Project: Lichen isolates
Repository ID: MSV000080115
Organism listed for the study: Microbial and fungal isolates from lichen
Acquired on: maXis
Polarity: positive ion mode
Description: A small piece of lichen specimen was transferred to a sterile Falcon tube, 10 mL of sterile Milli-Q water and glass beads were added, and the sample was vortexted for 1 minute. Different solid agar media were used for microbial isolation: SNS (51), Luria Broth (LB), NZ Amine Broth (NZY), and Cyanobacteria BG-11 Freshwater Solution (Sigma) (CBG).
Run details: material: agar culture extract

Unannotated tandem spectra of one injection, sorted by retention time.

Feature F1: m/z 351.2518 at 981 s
169.192, 6; 220.056, 6; 233.129, 5; 293.192, 5; 293.696, 5; 303.997, 5; 329.066, 5; 349.182, 100; 349.245, 6; 351.250, 50

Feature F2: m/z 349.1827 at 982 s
203.081, 6; 293.209, 10; 302.825, 5; 307.024, 5; 309.207, 5; 315.277, 7; 349.180, 100

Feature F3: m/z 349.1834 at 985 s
150.993, 7; 176.868, 6; 182.097, 6; 310.206, 5; 347.188, 6; 347.265, 7; 349.184, 100

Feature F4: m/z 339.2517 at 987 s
122.099, 3; 130.988, 3; 201.914, 3; 242.277, 3; 245.837, 3; 266.257, 2; 280.101, 3; 294.854, 3; 317.083, 3; 339.249, 100

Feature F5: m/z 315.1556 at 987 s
123.118, 14; 125.134, 16; 137.130, 15; 139.148, 16; 207.210, 21; 208.210, 10; 225.221, 13; 244.232, 10; 299.257, 100; 300.265, 17

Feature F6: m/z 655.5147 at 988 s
226.926, 6; 226.947, 6; 286.988, 6; 294.157, 6; 309.302, 7; 338.173, 6; 339.249, 100; 340.258, 20; 341.254, 17; 493.963, 7

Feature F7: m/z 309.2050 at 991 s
82.983, 2; 127.931, 2; 149.022, 2; 208.853, 2; 222.158, 2; 239.265, 2; 306.145, 2; 307.163, 6; 307.272, 2; 309.203, 100

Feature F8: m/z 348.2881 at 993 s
163.097, 100; 205.967, 79; 237.226, 79; 264.775, 81; 307.167, 81; 342.417, 83; 346.314, 94

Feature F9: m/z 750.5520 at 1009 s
149.994, 4; 320.253, 7; 335.171, 4; 478.324, 4; 484.148, 4; 589.502, 4; 703.224, 4; 732.529, 5; 748.517, 6; 750.548, 100

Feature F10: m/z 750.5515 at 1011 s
217.087, 3; 232.901, 3; 301.248, 3; 343.207, 3; 422.173, 4; 570.478, 3; 613.113, 3; 732.675, 3; 748.311, 3; 750.547, 100

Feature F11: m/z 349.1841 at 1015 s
195.815, 6; 213.013, 6; 291.226, 6; 335.306, 6; 346.332, 10; 347.170, 6; 349.184, 100

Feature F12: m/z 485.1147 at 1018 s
237.115, 9; 272.765, 9; 360.240, 9; 441.276, 9; 442.111, 8; 442.313, 13; 481.424, 9; 482.265, 18; 482.783, 8; 485.116, 100
